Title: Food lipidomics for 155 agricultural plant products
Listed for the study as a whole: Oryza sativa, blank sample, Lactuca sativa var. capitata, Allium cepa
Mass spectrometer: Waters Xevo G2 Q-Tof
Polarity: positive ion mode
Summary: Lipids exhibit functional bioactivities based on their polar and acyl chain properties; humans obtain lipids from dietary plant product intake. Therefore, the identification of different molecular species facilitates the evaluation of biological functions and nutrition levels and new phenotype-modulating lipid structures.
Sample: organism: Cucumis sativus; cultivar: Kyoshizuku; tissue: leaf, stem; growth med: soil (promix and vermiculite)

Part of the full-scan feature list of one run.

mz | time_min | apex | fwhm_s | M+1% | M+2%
756.543 | 11.43 | 3.4e2 | 1 | - | -
1197.127 | 11.43 | 4.8e2 | 1 | - | -
149.025 | 11.44 | 1.3e3 | 5 | - | -
149.936 | 11.44 | 9.8e2 | 3 | - | -
1285.997 | 11.44 | 4.0e2 | 4 | - | -
871.569 | 11.45 | 1.1e3 | 4 | - | -
688.498 | 11.45 | 9.7e2 | 3 | - | -
1195.145 | 11.45 | 5.9e2 | 1 | - | -
158.156 | 11.45 | 5.2e2 | 4 | - | -
894.538 | 11.45 | 4.5e2 | 6 | - | -
129.101 | 11.45 | 6.6e2 | 1 | - | -
427.371 | 11.45 | 6.1e2 | 4 | - | -
691.498 | 11.45 | 4.6e2 | 4 | - | -
139.125 | 11.46 | 6.3e2 | 3 | - | -
199.179 | 11.46 | 3.4e2 | 2 | - | -
688.489 | 11.47 | 1.2e3 | 10 | - | -
756.557 | 11.47 | 4.4e2 | 7 | - | -
758.574 | 11.47 | 3.7e2 | 4 | - | -
207.159 | 11.47 | 3.9e2 | 6 | - | -
137.111 | 11.47 | 3.8e2 | 3 | - | -
156.135 | 11.48 | 4.9e2 | 2 | - | -
155.120 | 11.48 | 7.2e2 | 7 | - | -
536.429 | 11.48 | 5.1e2 | 2 | - | -
1195.126 | 11.49 | 1.0e3 | 5 | 84 | -
142.123 | 11.49 | 5.4e2 | 3 | - | -
155.107 | 11.49 | 4.0e2 | 2 | - | -
689.485 | 11.50 | 4.5e2 | 5 | - | -
756.541 | 11.50 | 3.4e2 | 3 | - | -
419.313 | 11.50 | 5.1e2 | 1 | - | -
181.124 | 11.50 | 3.4e2 | 2 | - | -
690.502 | 11.50 | 1.1e3 | 11 | - | -
871.573 | 11.50 | 9.0e2 | 3 | - | -
1195.102 | 11.50 | 6.2e2 | 4 | - | -
712.486 | 11.51 | 9.3e2 | 6 | - | -
536.439 | 11.51 | 5.4e2 | 2 | - | -
392.286 | 11.51 | 6.0e2 | 6 | - | -
894.552 | 11.51 | 4.5e2 | 5 | - | -
170.156 | 11.51 | 3.9e2 | 2 | - | -
391.286 | 11.52 | 1.7e3 | 5 | 25 | -
892.536 | 11.52 | 4.0e2 | 2 | - | -
129.102 | 11.52 | 3.7e2 | 2 | - | -
149.023 | 11.52 | 9.8e2 | 7 | - | -
190.956 | 11.52 | 8.6e2 | 4 | - | -
872.571 | 11.52 | 6.5e2 | 2 | 54 | -
156.139 | 11.52 | 4.3e2 | 4 | - | -
716.516 | 11.52 | 3.9e2 | 4 | - | -
114.094 | 11.53 | 6.2e2 | 2 | - | -
151.115 | 11.53 | 4.7e2 | 2 | - | -
714.503 | 11.53 | 7.3e2 | 2 | - | -
688.483 | 11.54 | 1.1e3 | 3 | - | -
427.376 | 11.54 | 6.4e2 | 6 | - | -
450.362 | 11.54 | 4.3e2 | 6 | - | -
155.117 | 11.54 | 6.8e2 | 5 | - | -
183.151 | 11.54 | 7.8e2 | 6 | - | -
125.106 | 11.54 | 5.0e2 | 4 | - | -
1196.145 | 11.54 | 3.4e2 | 3 | - | -
695.459 | 11.55 | 3.6e2 | 9 | - | -
983.893 | 11.55 | 3.4e2 | 2 | - | -
536.402 | 11.55 | 3.4e2 | 1 | - | -
984.935 | 11.55 | 3.4e2 | 1 | - | -
114.089 | 11.56 | 3.5e2 | 2 | - | -
279.163 | 11.56 | 3.4e2 | 5 | - | -
954.919 | 11.56 | 1.2e3 | 5 | - | -
137.107 | 11.56 | 3.4e2 | 2 | - | -
118.087 | 11.57 | 4.6e2 | 2 | - | -
142.123 | 11.57 | 4.6e2 | 4 | - | -
129.105 | 11.57 | 3.7e2 | 3 | - | -
111.095 | 11.57 | 3.5e2 | 3 | - | -
149.932 | 11.57 | 1.3e3 | 2 | - | -
932.914 | 11.57 | 4.8e2 | 3 | 66 | -
955.935 | 11.58 | 9.6e2 | 4 | 26 | -
338.338 | 11.58 | 3.4e2 | 3 | - | -
170.130 | 11.59 | 1.5e3 | 9 | - | -
157.130 | 11.59 | 3.9e2 | 2 | - | -
139.118 | 11.60 | 5.3e2 | 4 | - | -
932.896 | 11.60 | 4.6e2 | 5 | - | -
982.929 | 11.60 | 9.7e2 | 4 | 47 | -
942.893 | 11.60 | 8.2e2 | 5 | - | -
895.550 | 11.60 | 3.7e2 | 3 | - | -
943.907 | 11.61 | 7.8e2 | 3 | - | -
875.517 | 11.61 | 4.4e2 | 2 | - | -
251.188 | 11.61 | 3.8e2 | 2 | - | -
167.034 | 11.61 | 5.8e2 | 2 | - | -
696.453 | 11.61 | 4.5e2 | 1 | - | -
156.138 | 11.61 | 3.7e2 | 2 | - | -
688.490 | 11.62 | 1.0e3 | 11 | - | -
871.575 | 11.62 | 6.9e2 | 3 | - | -
719.457 | 11.62 | 4.1e2 | 2 | - | -
689.463 | 11.62 | 3.9e2 | 4 | - | -
573.485 | 11.62 | 3.5e2 | 4 | - | -
188.958 | 11.62 | 1.1e3 | 31 | - | -
190.959 | 11.62 | 1.1e3 | 4 | - | -
872.575 | 11.62 | 8.2e2 | 3 | - | -
714.500 | 11.62 | 5.8e2 | 2 | - | -
427.374 | 11.62 | 5.1e2 | 3 | - | -
894.545 | 11.62 | 3.9e2 | 2 | - | -
149.020 | 11.63 | 5.9e2 | 2 | - | -
114.095 | 11.63 | 5.6e2 | 2 | - | -
170.158 | 11.63 | 4.1e2 | 3 | - | -
301.216 | 11.63 | 8.2e2 | 4 | - | -
